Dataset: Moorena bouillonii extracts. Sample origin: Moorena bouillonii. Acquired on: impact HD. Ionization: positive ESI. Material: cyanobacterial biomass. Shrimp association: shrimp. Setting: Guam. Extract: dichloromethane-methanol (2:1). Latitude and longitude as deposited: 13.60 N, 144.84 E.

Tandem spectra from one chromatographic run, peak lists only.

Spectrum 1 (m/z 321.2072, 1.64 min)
mz;Relative (%)
67.020;2.2
81.038;2.6
95.056;3.5
108.053;6.0
109.074;3.1
136.051;80.5
137.055;7.8
150.069;2.1
153.080;6.9
168.081;100.0
169.084;9.6
185.109;16.9
321.207;2.5

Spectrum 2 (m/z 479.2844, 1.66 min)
mz;Relative (%)
136.051;1.1
168.081;2.2
185.109;1.4
257.121;0.6
339.218;0.8
341.175;0.8
343.190;25.2
344.193;5.8
345.196;0.6
359.157;0.6
377.168;0.7
408.229;0.5
476.276;1.5
476.778;1.5
477.270;2.4
479.284;100.0

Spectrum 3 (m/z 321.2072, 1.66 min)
mz;Relative (%)
67.020;2.5
81.038;2.1
93.040;2.6
95.056;3.3
108.053;6.8
109.073;2.7
136.051;76.6
137.055;7.2
150.069;2.3
153.080;6.9
168.081;100.0
169.085;9.0
185.109;17.0
321.206;2.4

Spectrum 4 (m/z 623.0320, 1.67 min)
mz;Relative (%)
289.932;4.9
331.945;8.7
351.951;6.7
353.948;3.6
393.965;15.4
413.971;11.2
415.967;10.7
455.984;14.9
457.979;4.4
475.989;18.1
477.986;27.7
478.983;3.6
540.004;82.9
541.006;9.5
558.016;27.4
623.032;100.0

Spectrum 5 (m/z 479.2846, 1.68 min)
mz;Relative (%)
168.081;1.0
341.176;0.6
343.190;26.1
344.193;5.3
345.196;0.7
359.157;0.6
377.168;0.9
476.276;1.4
476.777;1.3
477.270;2.6
479.284;100.0

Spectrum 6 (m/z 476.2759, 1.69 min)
mz;Relative (%)
136.051;8.9
153.080;2.5
168.081;18.3
169.084;2.3
185.109;14.8
248.116;2.7
257.121;4.9
321.207;41.4
322.210;8.9
323.220;2.3
341.175;4.3
343.191;100.0
344.193;12.6
359.156;3.1
377.167;3.9
408.229;6.9
408.730;3.3
476.276;38.0

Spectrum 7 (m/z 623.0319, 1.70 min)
mz;Relative (%)
289.932;5.5
331.944;8.9
351.951;6.7
353.948;4.2
373.957;3.7
393.964;19.7
413.972;10.7
415.968;9.0
455.983;14.5
457.979;5.7
475.990;18.3
477.986;32.4
478.981;3.6
540.004;86.7
541.007;9.4
558.016;27.3
623.032;100.0

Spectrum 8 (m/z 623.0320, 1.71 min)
mz;Relative (%)
125.966;3.9
287.936;4.7
289.931;7.0
331.944;9.8
351.952;7.5
393.964;19.1
395.958;3.8
413.971;11.2
415.967;11.4
455.982;14.6
457.978;5.5
475.990;18.8
477.986;33.7
478.986;3.7
540.004;86.7
541.005;9.0
558.016;27.2
623.032;100.0

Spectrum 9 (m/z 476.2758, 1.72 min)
mz;Relative (%)
136.051;7.2
153.078;2.5
168.081;18.1
169.084;2.3
185.109;16.3
186.113;2.2
257.122;4.4
321.207;38.5
322.210;8.6
323.221;3.4
341.175;5.9
343.190;100.0
344.194;11.7
359.158;2.8
377.167;4.0
408.229;5.7
408.732;3.0
476.276;27.7

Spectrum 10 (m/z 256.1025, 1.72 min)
mz;Relative (%)
67.019;21.9
81.038;20.4
95.056;21.6
105.041;21.7
107.057;21.4
109.074;21.0
136.051;100.0
157.966;19.8
166.066;35.6
183.949;27.7
207.989;21.6
222.002;35.0
223.983;22.8
225.014;27.7
226.000;30.9
239.032;53.8
240.016;54.8
253.015;32.2

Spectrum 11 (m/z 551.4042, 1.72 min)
mz;Relative (%)
113.033;4.8
126.066;2.7
146.094;2.3
252.182;1.5
257.044;2.0
332.216;1.1
375.128;2.9
376.132;1.5
382.252;2.3
393.141;3.3
394.142;1.9
424.300;21.4
425.305;6.0
459.317;3.0
519.379;6.0
520.376;2.3
548.205;1.1
551.404;100.0

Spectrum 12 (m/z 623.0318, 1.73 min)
mz;Relative (%)
125.966;3.6
269.925;3.7
289.931;6.6
290.916;3.6
331.944;10.5
351.951;7.1
353.948;3.9
393.964;18.0
413.972;10.8
415.966;10.5
455.983;17.1
457.978;5.3
475.990;18.9
477.986;32.4
540.005;81.3
541.008;8.6
558.015;27.5
623.032;100.0

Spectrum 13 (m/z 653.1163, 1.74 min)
mz;Relative (%)
127.992;7.6
143.039;6.4
171.036;6.3
174.002;100.0
175.004;8.9
196.024;88.9
197.028;9.5
207.016;5.7
214.036;57.1
215.040;5.8
216.016;57.8
362.074;18.4
364.072;6.2
404.087;28.1
406.084;9.9
440.065;11.4
442.063;7.4
653.117;16.8

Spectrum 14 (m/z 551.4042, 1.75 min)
mz;Relative (%)
100.084;1.4
113.032;5.9
126.066;2.9
146.095;2.5
252.181;2.2
257.044;1.0
332.210;1.1
375.128;1.3
379.287;1.0
382.251;1.9
393.141;2.1
424.301;21.8
425.305;6.1
426.308;1.8
459.319;2.5
519.375;8.8
520.379;2.6
551.404;100.0

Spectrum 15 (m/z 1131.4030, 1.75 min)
mz;Relative (%)
424.092;4.5
426.087;2.1
479.285;13.7
480.287;2.7
639.122;55.7
640.126;16.4
641.121;22.7
642.123;5.8
655.114;6.2
675.099;100.0
676.102;33.3
677.096;82.2
678.099;19.2
679.094;14.6
680.097;4.0

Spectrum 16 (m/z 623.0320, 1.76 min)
mz;Relative (%)
269.924;4.3
289.932;6.4
290.915;4.1
331.944;11.3
351.951;8.8
353.948;4.0
393.964;21.6
413.971;13.8
415.966;12.3
455.984;17.5
457.980;5.3
475.990;19.7
477.985;35.4
478.985;4.3
540.004;88.5
541.006;10.0
558.015;30.0
623.031;100.0

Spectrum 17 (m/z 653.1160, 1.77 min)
mz;Relative (%)
107.057;7.0
127.991;6.6
174.002;99.3
175.005;7.2
196.024;100.0
197.027;9.0
207.016;8.1
214.036;58.4
216.016;57.5
362.074;18.5
364.072;6.0
404.087;25.5
405.091;6.0
406.086;7.9
440.064;11.5
442.062;8.7
617.140;7.0
653.116;14.5

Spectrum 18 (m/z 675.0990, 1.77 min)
mz;Relative (%)
236.020;3.4
246.026;2.7
424.090;80.3
425.093;15.6
426.088;27.8
427.089;4.1
482.080;16.1
483.084;3.8
484.078;5.7
639.121;100.0
640.123;30.3
641.120;39.0
642.122;9.2
643.120;2.3
675.098;23.2

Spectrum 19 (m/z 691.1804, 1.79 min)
mz;Relative (%)
86.065;13.4
180.028;10.6
182.008;9.9
193.025;13.7
198.040;100.0
199.042;12.4
200.020;27.4
211.036;83.1
212.040;7.9
215.068;99.4
216.071;10.6
239.033;39.6
435.111;14.3
449.102;7.6
453.124;27.0
455.127;6.5
477.097;6.8
691.180;22.0

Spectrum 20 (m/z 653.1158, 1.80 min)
mz;Relative (%)
127.991;7.8
174.002;100.0
175.005;5.7
178.012;5.6
196.024;82.6
197.028;7.2
207.016;6.6
214.036;50.2
216.016;58.3
217.018;5.6
362.074;16.1
398.053;6.0
404.087;26.8
406.084;6.5
440.066;10.6
442.062;7.5
617.138;5.3
653.115;16.4

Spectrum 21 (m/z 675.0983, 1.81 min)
mz;Relative (%)
236.020;2.7
246.025;4.2
329.081;2.3
347.069;2.4
424.090;78.9
425.093;16.3
426.087;26.9
427.089;5.1
482.080;14.1
483.083;4.0
484.078;6.3
621.135;2.7
639.121;100.0
640.125;30.2
641.119;43.2
642.121;9.2
643.121;2.5
675.099;24.8

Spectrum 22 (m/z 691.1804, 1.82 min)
mz;Relative (%)
86.066;13.2
121.075;6.4
180.028;10.0
182.008;9.0
193.025;14.2
198.040;100.0
199.042;12.3
200.020;28.4
211.037;82.9
212.039;9.8
215.068;95.8
216.071;9.6
239.034;39.3
435.110;14.1
449.102;8.2
453.124;26.2
455.129;7.3
691.180;18.4

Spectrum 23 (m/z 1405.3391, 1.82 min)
mz;Relative (%)
677.185;18.3
678.188;6.1
679.184;7.6
680.186;2.1
713.163;100.0
714.165;35.6
715.161;75.9
716.163;23.7
717.158;16.8
718.159;3.9

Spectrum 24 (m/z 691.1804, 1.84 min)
mz;Relative (%)
86.065;14.4
121.075;6.5
180.028;9.7
182.007;9.4
193.025;15.3
198.040;100.0
199.042;11.8
200.020;28.9
211.036;84.9
212.039;8.9
215.068;96.1
216.071;10.4
239.033;38.5
435.110;14.6
449.101;8.6
453.125;25.3
455.130;7.2
691.179;18.4

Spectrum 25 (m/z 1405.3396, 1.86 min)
mz;Relative (%)
677.185;17.2
678.189;5.5
679.184;7.8
680.186;2.4
713.163;100.0
714.165;34.4
715.161;75.0
716.163;23.0
717.159;15.8
718.159;4.1

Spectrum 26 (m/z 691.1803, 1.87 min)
mz;Relative (%)
86.065;13.4
180.028;9.8
182.007;9.6
193.025;15.0
198.040;100.0
199.043;12.4
200.020;28.5
211.036;83.3
212.040;8.9
215.068;97.9
216.071;11.0
239.033;40.8
435.110;14.6
449.101;8.4
453.124;26.8
455.128;8.8
477.097;6.7
691.180;18.5

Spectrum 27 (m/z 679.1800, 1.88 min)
mz;Relative (%)
121.075;51.3
157.056;29.9
164.086;51.8
184.023;75.1
201.051;100.0
290.127;50.7
357.095;42.0
383.077;42.1
385.090;33.2
393.074;31.4
401.088;59.3
421.069;21.2
585.159;65.9
586.163;21.4
587.157;25.5
621.136;75.0
622.140;23.3
623.134;56.7

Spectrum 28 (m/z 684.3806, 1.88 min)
mz;Relative (%)
99.015;30.9
100.083;6.5
121.075;7.0
164.086;89.8
165.089;10.8
184.024;8.8
201.051;13.9
224.148;7.0
262.130;9.6
290.127;100.0
291.130;17.8
305.176;8.3
401.088;6.2
403.216;21.9
530.320;24.6
531.323;8.8
587.157;6.9
623.134;9.9

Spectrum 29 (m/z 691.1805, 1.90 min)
mz;Relative (%)
86.065;13.5
121.075;7.0
180.028;10.4
182.007;9.3
193.025;15.5
198.040;100.0
199.042;11.0
200.020;29.2
211.036;84.6
212.039;8.3
215.068;96.8
216.071;10.0
239.034;41.4
435.110;14.2
449.102;8.6
453.124;25.5
455.128;8.2
691.179;18.6

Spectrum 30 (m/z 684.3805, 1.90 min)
mz;Relative (%)
99.015;33.5
100.083;6.9
121.075;7.5
164.086;92.8
165.089;10.5
184.023;9.4
201.051;12.3
224.149;7.0
262.130;8.8
290.127;100.0
291.130;17.8
305.175;9.4
401.088;5.5
403.216;19.8
530.320;26.3
531.324;8.3
587.157;6.2
623.134;8.9

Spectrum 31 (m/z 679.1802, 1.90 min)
mz;Relative (%)
99.015;21.5
121.075;49.1
157.056;31.9
164.086;57.4
184.023;70.2
201.051;100.0
290.127;57.3
357.096;39.7
383.077;41.5
385.091;28.8
393.074;31.6
401.088;51.3
441.121;18.3
585.160;58.6
587.157;24.5
621.136;64.7
622.138;19.7
623.134;49.4

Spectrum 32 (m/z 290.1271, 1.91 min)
mz;Relative (%)
91.022;4.3
93.040;2.5
99.015;76.8
109.072;2.0
121.039;3.2
132.055;3.9
134.036;2.4
135.055;3.7
137.045;2.4
149.062;11.9
157.081;2.2
164.086;100.0
165.090;13.9

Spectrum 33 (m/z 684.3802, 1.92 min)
mz;Relative (%)
99.015;39.6
100.083;7.3
121.075;5.6
164.086;99.4
165.089;11.9
184.023;7.6
201.051;9.7
224.148;7.3
262.130;8.1
290.127;100.0
291.130;17.9
305.175;9.4
403.216;19.8
404.220;5.0
530.320;23.4
531.323;7.6
587.158;4.9
623.134;7.1

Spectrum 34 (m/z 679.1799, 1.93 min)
mz;Relative (%)
99.015;27.3
121.075;55.1
157.056;31.7
164.086;74.3
184.023;77.6
201.051;100.0
290.127;70.1
357.095;40.4
383.077;44.4
385.091;30.8
393.073;31.5
395.071;20.8
401.088;55.2
421.069;20.6
585.160;61.7
587.157;23.7
621.136;63.9
623.134;49.3

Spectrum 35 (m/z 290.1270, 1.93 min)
mz;Relative (%)
99.015;57.2
105.042;3.9
117.030;3.4
121.037;4.2
133.040;2.1
135.057;3.0
149.061;10.3
164.085;100.0
165.089;12.3
215.071;3.0

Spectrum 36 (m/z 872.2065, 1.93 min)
mz;Relative (%)
389.109;4.4
410.072;6.3
479.283;8.0
581.074;4.5
776.208;97.2
777.212;35.9
778.206;44.5
779.204;10.9
780.209;3.9
812.186;20.9
813.194;7.2
814.182;19.5
815.188;7.3
836.230;56.8
837.233;23.2
838.229;29.3
839.231;8.6
872.206;100.0

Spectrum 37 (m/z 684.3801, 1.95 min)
mz;Relative (%)
99.015;38.5
100.083;7.8
121.075;6.2
164.086;100.0
165.089;11.2
184.023;8.7
201.051;10.8
224.148;7.6
262.130;9.2
290.127;98.6
291.130;17.9
305.175;9.0
401.088;5.3
403.216;20.3
530.319;23.8
531.323;8.2
587.157;5.1
623.134;7.0

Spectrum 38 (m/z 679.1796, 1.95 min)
mz;Relative (%)
99.015;21.8
121.075;47.1
157.056;29.6
164.086;61.8
184.023;65.1
201.051;100.0
290.127;61.5
357.095;36.7
383.077;38.4
385.090;27.4
393.073;31.4
401.088;54.2
585.159;58.5
587.157;23.8
621.136;59.8
622.140;21.4
623.134;48.7
679.180;19.5

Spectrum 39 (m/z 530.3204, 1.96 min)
mz;Relative (%)
99.015;60.6
100.019;3.3
100.083;11.3
121.040;2.6
164.086;100.0
165.088;12.5
224.150;12.1
225.152;2.5
248.115;2.9
262.131;7.3
277.180;10.7
278.181;2.6
290.127;57.5
291.130;9.2
292.133;2.6
305.175;10.7
403.215;11.9
530.315;2.2

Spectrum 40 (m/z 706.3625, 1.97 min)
mz;Relative (%)
100.083;1.6
282.076;2.5
304.137;1.7
310.073;3.4
312.109;3.0
417.223;2.6
427.208;2.1
565.151;1.7
607.141;2.7
609.140;4.8
665.184;4.5
666.185;2.2
667.182;9.7
668.186;4.1
669.181;1.9
703.159;7.8
704.164;4.1
706.362;100.0

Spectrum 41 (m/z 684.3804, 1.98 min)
mz;Relative (%)
99.015;39.0
100.083;8.1
121.075;7.5
164.086;100.0
165.089;11.2
184.023;9.2
201.051;11.3
224.148;7.8
262.131;9.0
290.127;98.2
291.130;17.8
305.176;9.1
401.088;4.8
403.216;20.8
530.320;22.9
531.323;8.2
587.157;5.2
623.134;7.9

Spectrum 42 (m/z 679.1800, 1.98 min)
mz;Relative (%)
99.015;24.1
121.075;51.3
157.056;35.4
164.086;64.7
184.023;77.2
201.051;100.0
290.127;60.6
357.095;39.4
383.077;43.7
385.090;32.0
393.074;31.9
395.070;21.6
401.089;55.7
585.160;63.8
587.157;25.5
621.137;69.6
622.140;21.6
623.133;52.2

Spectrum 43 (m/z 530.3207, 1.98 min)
mz;Relative (%)
99.015;59.2
100.019;3.4
100.083;13.5
164.086;100.0
165.089;10.0
224.148;14.1
225.151;3.9
248.113;3.4
262.130;7.6
276.110;2.3
277.178;8.5
290.126;57.9
291.130;9.6
305.175;8.9
306.178;3.6
403.216;8.5
432.278;3.3
530.324;3.4

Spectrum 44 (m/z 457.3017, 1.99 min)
mz;Relative (%)
79.022;8.9
91.024;4.7
95.019;7.5
95.056;2.6
107.057;3.7
109.073;5.5
135.056;3.7
136.052;26.2
153.079;6.0
168.081;100.0
169.084;10.5
185.109;30.7
186.113;3.0
319.191;5.3
321.207;10.2
323.222;11.5
343.190;6.4
455.284;46.7

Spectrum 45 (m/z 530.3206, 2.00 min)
mz;Relative (%)
99.015;69.6
100.018;3.4
100.083;15.6
121.037;2.8
128.081;2.4
164.086;100.0
165.089;16.3
224.148;15.6
225.150;2.2
248.111;2.9
262.129;9.0
263.140;2.5
277.178;10.7
290.127;47.7
291.130;10.1
305.175;6.8
403.216;7.6
530.323;2.5

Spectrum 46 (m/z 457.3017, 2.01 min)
mz;Relative (%)
79.022;12.4
91.024;5.6
95.019;8.3
105.041;4.9
107.057;4.1
109.073;3.2
135.056;5.1
136.051;24.3
153.080;5.7
168.081;100.0
169.084;12.1
185.109;25.8
186.112;3.7
319.189;5.3
321.206;8.4
323.224;16.3
343.190;8.5
455.283;51.8

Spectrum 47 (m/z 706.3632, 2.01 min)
mz;Relative (%)
282.078;6.7
284.074;1.9
310.075;4.9
312.110;3.6
417.225;3.1
427.208;1.7
437.178;2.9
565.150;1.6
607.141;2.2
609.141;3.2
665.186;3.7
666.185;1.5
667.184;7.1
668.186;3.5
669.183;1.9
703.161;5.7
704.162;3.8
706.363;100.0

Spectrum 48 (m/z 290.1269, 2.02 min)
mz;Relative (%)
99.015;54.6
133.065;6.0
135.092;5.8
149.060;8.1
164.085;100.0
165.089;12.4
169.078;4.0
170.085;4.5
189.071;12.6
203.071;6.4
214.110;4.7
245.092;4.2

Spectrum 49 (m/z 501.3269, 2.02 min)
mz;Relative (%)
85.035;4.3
109.074;2.2
119.058;2.3
137.108;3.5
147.093;5.3
161.110;6.5
165.105;2.9
207.119;3.2
221.135;3.4
225.131;2.0
276.181;6.3
374.223;100.0
375.225;20.3
376.230;2.5
403.286;2.7
501.326;44.3

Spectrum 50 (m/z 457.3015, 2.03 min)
mz;Relative (%)
79.022;12.0
91.024;6.3
95.019;7.4
105.041;3.9
135.056;5.1
136.052;29.4
137.056;2.7
153.079;7.6
168.081;100.0
169.084;12.0
185.109;24.2
186.112;3.1
319.189;6.5
321.207;5.2
323.223;16.6
324.227;3.5
343.191;10.7
455.284;62.2

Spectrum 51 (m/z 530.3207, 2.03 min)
mz;Relative (%)
99.015;71.1
100.019;5.4
100.084;9.6
146.095;3.5
164.086;100.0
165.089;10.1
224.148;18.9
248.115;12.2
262.129;5.0
276.110;7.2
277.180;10.0
290.127;47.2
291.129;7.0
305.175;7.8
403.220;9.5
404.217;3.7
527.301;4.6
528.301;5.0

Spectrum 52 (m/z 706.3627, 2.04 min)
mz;Relative (%)
282.077;16.8
283.079;3.2
284.074;5.6
304.138;2.6
310.073;13.0
312.072;3.2
312.110;3.3
417.221;2.8
437.180;9.4
438.183;2.5
439.177;2.7
609.139;3.8
665.188;3.0
667.185;6.5
668.184;3.0
703.159;4.5
704.163;2.7
706.364;100.0

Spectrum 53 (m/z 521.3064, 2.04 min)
mz;Relative (%)
100.083;0.7
109.075;0.7
113.033;0.8
117.044;0.6
136.049;0.6
168.082;2.8
185.109;1.4
265.128;12.1
266.133;1.4
268.215;0.7
279.145;18.7
280.147;2.3
297.204;0.6
321.209;2.4
341.258;1.0
413.328;1.6
477.321;1.2
521.306;100.0

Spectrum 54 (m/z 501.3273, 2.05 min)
mz;Relative (%)
137.108;2.2
147.094;3.6
161.111;4.7
165.106;2.5
207.120;2.5
221.136;2.7
276.182;7.4
374.223;100.0
375.227;19.0
376.228;3.2
501.326;42.0

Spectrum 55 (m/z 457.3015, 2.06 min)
mz;Relative (%)
79.022;13.8
91.024;5.7
95.019;7.7
100.083;7.1
105.041;6.1
107.057;4.5
135.056;6.1
136.051;33.1
137.055;4.1
153.079;7.4
168.081;89.7
169.085;12.1
185.109;26.2
319.189;7.1
321.205;5.8
323.222;12.7
343.191;20.8
455.283;100.0

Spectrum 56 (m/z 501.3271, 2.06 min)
mz;Relative (%)
109.072;2.2
147.094;3.4
161.111;3.7
207.119;2.6
276.181;7.1
374.223;100.0
375.226;22.7
376.228;3.2
501.327;45.4

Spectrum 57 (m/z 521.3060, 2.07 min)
mz;Relative (%)
113.032;1.0
119.059;0.6
121.037;0.6
168.082;1.5
173.073;0.6
185.108;1.2
265.128;12.0
266.131;1.6
279.144;18.4
280.148;3.8
286.225;1.5
297.205;0.8
321.208;2.3
413.333;1.8
477.312;1.1
518.313;0.7
519.258;1.0
521.306;100.0

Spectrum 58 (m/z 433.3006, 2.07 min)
mz;Relative (%)
105.044;5.2
109.072;3.3
136.051;53.3
137.054;4.7
153.080;7.9
164.086;6.8
168.081;100.0
169.084;9.4
185.109;64.0
186.114;6.0
297.205;13.9
298.211;3.9
299.190;4.8
321.207;33.5
322.210;10.2
362.182;27.5
363.187;8.1
416.292;5.8

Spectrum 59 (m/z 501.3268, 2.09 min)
mz;Relative (%)
109.075;2.8
119.058;2.4
123.053;2.4
137.107;3.3
141.068;2.8
147.093;5.5
161.111;6.1
165.107;2.5
207.119;3.4
221.136;3.9
225.132;3.0
276.180;10.1
374.222;100.0
375.226;27.4
376.229;2.4
377.183;2.1
403.286;3.6
501.326;48.5

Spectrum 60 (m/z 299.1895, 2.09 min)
mz;Relative (%)
105.041;4.9
117.042;4.0
129.044;3.4
130.052;5.1
131.061;8.4
143.060;3.6
145.078;100.0
146.081;12.2
147.093;4.8
157.077;4.0
159.096;4.5
169.080;7.2
171.096;5.1
185.112;5.5
197.114;8.6
204.121;3.4
284.165;6.2
299.188;36.7

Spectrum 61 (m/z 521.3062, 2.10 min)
mz;Relative (%)
105.042;0.7
113.032;0.7
163.087;0.5
208.118;0.5
265.128;8.6
266.132;1.4
279.144;18.5
280.148;2.2
281.151;0.6
286.229;0.8
321.209;0.7
413.331;0.7
478.315;0.5
519.233;0.7
519.282;1.4
521.306;100.0

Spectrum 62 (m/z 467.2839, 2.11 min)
mz;Relative (%)
100.083;0.9
105.041;6.1
117.043;1.3
121.039;1.5
146.097;0.7
183.099;0.7
305.086;0.9
329.177;2.0
331.190;11.8
332.189;2.3
343.178;4.4
345.206;17.0
346.210;2.4
371.123;1.1
400.254;1.4
465.228;1.0
465.270;2.3
467.284;100.0

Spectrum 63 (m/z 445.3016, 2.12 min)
mz;Relative (%)
108.053;2.2
136.051;59.1
137.055;6.2
153.079;14.3
168.081;100.0
169.085;13.7
185.109;58.7
186.112;5.8
291.193;2.4
303.183;3.3
307.191;4.9
309.206;28.3
310.211;5.9
323.223;21.6
324.227;3.5
362.180;2.3
442.265;2.4

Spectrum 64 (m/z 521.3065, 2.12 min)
mz;Relative (%)
105.041;0.9
113.032;0.8
146.097;0.5
169.086;0.6
173.077;0.7
265.127;13.1
266.128;1.1
279.144;16.4
280.147;3.6
281.145;0.8
286.227;1.5
341.093;0.6
341.126;0.5
413.329;0.5
477.311;1.1
518.354;0.7
519.265;0.7
521.307;100.0

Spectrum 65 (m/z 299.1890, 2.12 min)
mz;Relative (%)
105.042;3.9
117.044;4.4
121.075;4.3
130.051;4.1
131.060;9.0
143.063;4.7
145.077;100.0
146.081;9.8
147.092;6.7
157.079;6.5
169.080;9.1
171.096;3.8
185.112;5.1
197.114;9.0
204.121;13.1
253.181;3.3
284.166;7.4
299.189;34.1

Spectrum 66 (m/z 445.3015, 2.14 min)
mz;Relative (%)
108.053;2.2
136.051;61.7
137.055;5.2
153.080;15.2
168.081;100.0
169.084;11.2
185.109;57.9
186.113;6.3
307.191;4.5
309.207;25.2
310.210;5.2
323.223;17.8
324.226;4.2

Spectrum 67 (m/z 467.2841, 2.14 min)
mz;Relative (%)
105.041;1.2
329.175;2.5
330.179;0.8
331.189;11.6
332.192;2.7
343.182;1.2
345.206;14.4
346.210;2.7
465.264;0.6
467.284;100.0

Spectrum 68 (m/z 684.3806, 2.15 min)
mz;Relative (%)
99.015;19.2
164.086;100.0
165.089;12.8
248.113;2.4
262.131;10.8
263.134;2.0
276.110;2.1
290.127;86.3
291.130;15.9
417.233;15.6
418.236;4.3

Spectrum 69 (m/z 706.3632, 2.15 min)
mz;Relative (%)
282.077;4.9
283.079;1.1
284.074;2.1
310.072;3.7
312.072;1.1
312.111;4.2
313.116;0.6
417.223;4.1
418.226;0.8
437.179;2.8
438.183;0.9
439.176;0.9
524.309;2.1
542.243;1.2
550.262;1.0
608.316;0.8
622.031;0.9
706.363;100.0

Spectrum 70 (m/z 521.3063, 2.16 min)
mz;Relative (%)
113.035;1.5
117.042;1.6
134.070;1.5
143.063;1.7
145.077;1.4
163.089;1.4
233.119;1.3
265.130;8.4
279.145;14.1
280.150;2.1
286.223;3.7
323.223;2.6
341.086;1.9
361.658;1.8
413.335;1.4
477.319;2.2
519.276;2.7
521.306;100.0

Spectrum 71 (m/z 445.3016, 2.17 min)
mz;Relative (%)
108.053;2.1
136.051;61.1
137.055;6.0
153.080;14.3
168.081;100.0
169.084;10.7
185.109;54.1
186.112;5.8
307.190;7.9
309.206;20.8
310.210;4.1
323.223;15.4
324.226;3.8

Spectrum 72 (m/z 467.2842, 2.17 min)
mz;Relative (%)
105.041;0.7
329.173;4.6
330.177;0.9
331.190;10.7
332.193;2.2
343.183;0.9
345.206;13.0
346.208;2.6
465.268;0.9
467.284;100.0

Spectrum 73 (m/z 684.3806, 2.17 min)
mz;Relative (%)
99.015;19.3
164.086;100.0
165.089;11.6
262.130;10.6
290.127;84.9
291.130;15.7
417.232;15.4
418.236;4.1

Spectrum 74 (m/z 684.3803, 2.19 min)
mz;Relative (%)
99.015;21.3
164.086;100.0
165.089;11.0
262.130;9.8
290.127;77.5
291.130;13.9
417.232;13.1
418.236;3.6
